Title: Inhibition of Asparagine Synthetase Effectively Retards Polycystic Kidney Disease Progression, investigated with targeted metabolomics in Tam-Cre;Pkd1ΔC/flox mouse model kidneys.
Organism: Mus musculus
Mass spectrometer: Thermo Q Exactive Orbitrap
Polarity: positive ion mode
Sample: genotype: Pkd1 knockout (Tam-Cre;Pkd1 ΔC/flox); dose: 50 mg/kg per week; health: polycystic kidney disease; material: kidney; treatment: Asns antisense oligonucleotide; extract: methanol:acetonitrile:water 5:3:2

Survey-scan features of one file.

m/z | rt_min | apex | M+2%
81.045 | 3.17 | 4.0e6 | -
83.061 | 3.17 | 3.9e6 | -
85.076 | 3.18 | 4.5e6 | -
80.050 | 3.19 | 1.4e7 | -
81.045 | 3.20 | 4.0e6 | -
124.087 | 3.20 | 3.2e6 | -
113.071 | 3.20 | 3.0e6 | -
99.055 | 3.20 | 2.1e6 | -
83.061 | 3.20 | 4.2e6 | -
80.050 | 3.21 | 1.8e7 | -
113.071 | 3.22 | 3.0e6 | -
81.045 | 3.23 | 4.9e6 | -
83.061 | 3.24 | 4.2e6 | -
85.076 | 3.25 | 5.6e6 | -
80.050 | 3.27 | 1.7e7 | -
85.076 | 3.29 | 3.6e6 | -
80.050 | 3.29 | 1.8e7 | -
81.045 | 3.31 | 4.4e6 | -
85.076 | 3.31 | 3.7e6 | -
80.050 | 3.32 | 1.5e7 | -
80.050 | 3.33 | 1.5e7 | -
81.045 | 3.33 | 4.7e6 | -
113.071 | 3.33 | 3.7e6 | -
80.050 | 3.35 | 1.6e7 | -
85.076 | 3.35 | 4.3e6 | -
99.055 | 3.36 | 2.6e6 | -
113.071 | 3.36 | 2.8e6 | -
80.050 | 3.38 | 1.1e7 | -
83.061 | 3.38 | 3.8e6 | -
113.071 | 3.38 | 3.3e6 | -
81.045 | 3.38 | 4.7e6 | -
85.076 | 3.38 | 5.3e6 | -
83.061 | 3.38 | 4.2e6 | -
80.050 | 3.39 | 1.5e7 | -
113.071 | 3.40 | 3.9e6 | -
99.055 | 3.40 | 2.9e6 | -
80.050 | 3.41 | 1.4e7 | -
124.087 | 3.41 | 4.7e6 | -
85.076 | 3.42 | 4.1e6 | -
83.061 | 3.42 | 3.7e6 | -
85.076 | 3.43 | 5.7e6 | -
536.165 | 3.43 | 3.9e6 | 25
83.061 | 3.44 | 6.6e6 | -
81.045 | 3.44 | 6.1e6 | -
87.092 | 3.44 | 1.9e6 | -
140.082 | 3.44 | 1.6e6 | -
80.050 | 3.45 | 1.4e7 | -
80.050 | 3.46 | 1.5e7 | -
113.071 | 3.46 | 5.0e6 | -
85.076 | 3.47 | 5.1e6 | -
99.055 | 3.48 | 3.4e6 | -
85.076 | 3.49 | 6.1e6 | -
81.045 | 3.49 | 5.5e6 | -
124.087 | 3.49 | 4.9e6 | -
80.050 | 3.49 | 1.4e7 | -
80.050 | 3.50 | 1.6e7 | -
81.045 | 3.51 | 5.3e6 | -
81.045 | 3.51 | 5.1e6 | -
99.055 | 3.51 | 3.0e6 | -
80.050 | 3.52 | 1.6e7 | -
83.061 | 3.53 | 3.9e6 | -
80.050 | 3.54 | 1.5e7 | -
80.050 | 3.56 | 1.3e7 | -
81.045 | 3.56 | 4.5e6 | -
113.071 | 3.58 | 3.7e6 | -
83.061 | 3.60 | 5.6e6 | -
85.076 | 3.60 | 5.5e6 | -
81.045 | 3.60 | 5.2e6 | -
80.050 | 3.61 | 1.4e7 | -
83.061 | 3.62 | 3.1e6 | -
124.087 | 3.63 | 4.4e6 | -
113.071 | 3.63 | 4.0e6 | -
140.082 | 3.63 | 1.6e6 | -
80.050 | 3.64 | 1.4e7 | -
124.087 | 3.66 | 3.5e6 | -
81.045 | 3.67 | 4.4e6 | -
80.050 | 3.69 | 1.5e7 | -
85.076 | 3.69 | 4.9e6 | -
83.061 | 3.69 | 4.4e6 | -
113.071 | 3.69 | 3.4e6 | -
99.055 | 3.70 | 2.8e6 | -
80.050 | 3.70 | 1.2e7 | -
80.050 | 3.71 | 1.4e7 | -
85.076 | 3.72 | 3.6e6 | -
80.050 | 3.73 | 1.4e7 | -
85.076 | 3.74 | 6.2e6 | -
81.045 | 3.74 | 4.3e6 | -
113.071 | 3.74 | 3.4e6 | -
80.050 | 3.74 | 1.6e7 | -
83.061 | 3.74 | 5.9e6 | -
828.552 | 3.76 | 2.0e6 | -
226.951 | 3.76 | 1.9e6 | -
804.552 | 3.76 | 1.8e6 | -
247.167 | 3.77 | 8.4e6 | -
807.573 | 3.77 | 2.7e6 | 24
780.552 | 3.77 | 2.6e6 | -
74.096 | 3.77 | 1.9e6 | -
102.128 | 3.77 | 1.8e6 | -
144.982 | 3.77 | 8.1e6 | 49
112.018 | 3.77 | 3.2e6 | -
223.988 | 3.78 | 7.7e6 | 3
89.507 | 3.78 | 1.0e7 | -
98.512 | 3.78 | 9.4e6 | -
94.045 | 3.78 | 3.1e6 | -
758.570 | 3.79 | 7.5e6 | 23
806.570 | 3.79 | 5.8e6 | -
140.996 | 3.79 | 5.1e6 | -
782.570 | 3.79 | 4.8e6 | -
792.590 | 3.79 | 3.8e6 | 15
184.001 | 3.79 | 2.6e6 | -
784.586 | 3.79 | 2.2e6 | -
111.020 | 3.79 | 2.2e8 | 6
184.986 | 3.79 | 4.4e7 | 42
154.990 | 3.79 | 2.0e7 | -
111.522 | 3.79 | 1.9e7 | -
139.988 | 3.79 | 1.8e7 | 41
100.510 | 3.79 | 1.5e7 | -
207.018 | 3.79 | 1.4e7 | 38
132.531 | 3.79 | 1.1e7 | -
91.505 | 3.79 | 9.7e6 | -
112.520 | 3.79 | 8.0e6 | -
111.519 | 3.79 | 5.7e6 | -
130.522 | 3.79 | 5.5e6 | -
165.991 | 3.79 | 4.8e6 | 34
119.014 | 3.79 | 4.4e6 | -
143.959 | 3.79 | 3.7e6 | -
112.518 | 3.79 | 3.4e6 | -
115.964 | 3.79 | 3.2e6 | -
132.035 | 3.79 | 3.0e6 | -
114.017 | 3.79 | 3.0e6 | -
226.012 | 3.79 | 2.9e6 | -
188.978 | 3.79 | 2.5e6 | -
142.991 | 3.79 | 2.1e6 | -
100.014 | 3.79 | 2.1e6 | -
101.509 | 3.79 | 2.1e6 | -
119.528 | 3.79 | 2.0e6 | -
110.020 | 3.79 | 1.1e8 | 77
80.050 | 3.79 | 5.9e7 | -
99.512 | 3.79 | 3.8e7 | -
131.534 | 3.79 | 2.9e7 | -
109.522 | 3.79 | 1.0e7 | -
102.034 | 3.79 | 9.2e6 | -
94.045 | 3.79 | 7.7e6 | -
98.014 | 3.79 | 5.7e6 | -
195.993 | 3.79 | 5.0e6 | -
156.991 | 3.79 | 4.1e6 | 39
130.533 | 3.79 | 3.8e6 | -
89.008 | 3.79 | 3.8e6 | -
181.988 | 3.79 | 3.5e6 | -
82.537 | 3.79 | 3.2e6 | -
98.512 | 3.80 | 6.2e7 | -
400.764 | 3.80 | 2.3e6 | -
122.547 | 3.80 | 1.7e6 | -
110.020 | 3.80 | 1.4e8 | 1
102.034 | 3.80 | 9.8e6 | -
130.522 | 3.80 | 5.8e6 | -
116.524 | 3.80 | 5.7e6 | -
149.988 | 3.80 | 2.8e6 | -
81.521 | 3.80 | 2.4e6 | -
734.570 | 3.80 | 1.7e6 | -
98.512 | 3.81 | 7.3e7 | -
89.507 | 3.81 | 6.2e7 | -
99.014 | 3.81 | 5.5e6 | -
130.533 | 3.81 | 5.5e6 | -
205.017 | 3.81 | 5.0e6 | -
195.993 | 3.81 | 5.0e6 | -
118.528 | 3.81 | 4.2e6 | -
90.526 | 3.81 | 3.7e6 | -
125.530 | 3.81 | 1.9e6 | -
99.012 | 3.81 | 1.8e6 | -
105.016 | 3.81 | 1.8e6 | -
154.990 | 3.81 | 3.1e7 | -
110.522 | 3.81 | 1.5e7 | -
141.959 | 3.81 | 1.4e7 | -
167.999 | 3.81 | 7.9e6 | -
406.748 | 3.81 | 5.3e6 | -
126.972 | 3.81 | 5.1e6 | -
430.748 | 3.81 | 3.6e6 | -
88.509 | 3.81 | 3.4e6 | -
163.991 | 3.81 | 2.9e6 | -
423.758 | 3.81 | 2.7e6 | -
343.286 | 3.81 | 1.8e6 | -
202.078 | 3.81 | 1.7e6 | -
110.020 | 3.82 | 1.6e8 | -
109.023 | 3.82 | 9.9e6 | -
299.633 | 3.82 | 3.7e6 | -
544.340 | 3.82 | 3.6e6 | -
399.764 | 3.82 | 3.3e6 | -
703.575 | 3.82 | 2.8e6 | 12
419.756 | 3.82 | 1.7e6 | -
113.964 | 3.82 | 1.8e7 | -
520.340 | 3.82 | 3.5e6 | -
418.748 | 3.82 | 3.1e6 | -
287.633 | 3.82 | 2.9e6 | -
89.507 | 3.83 | 6.2e7 | -
154.990 | 3.83 | 2.9e7 | -
99.512 | 3.83 | 1.2e7 | -
68.993 | 3.83 | 2.6e6 | -
89.507 | 3.83 | 5.8e7 | -
113.964 | 3.84 | 2.1e7 | -
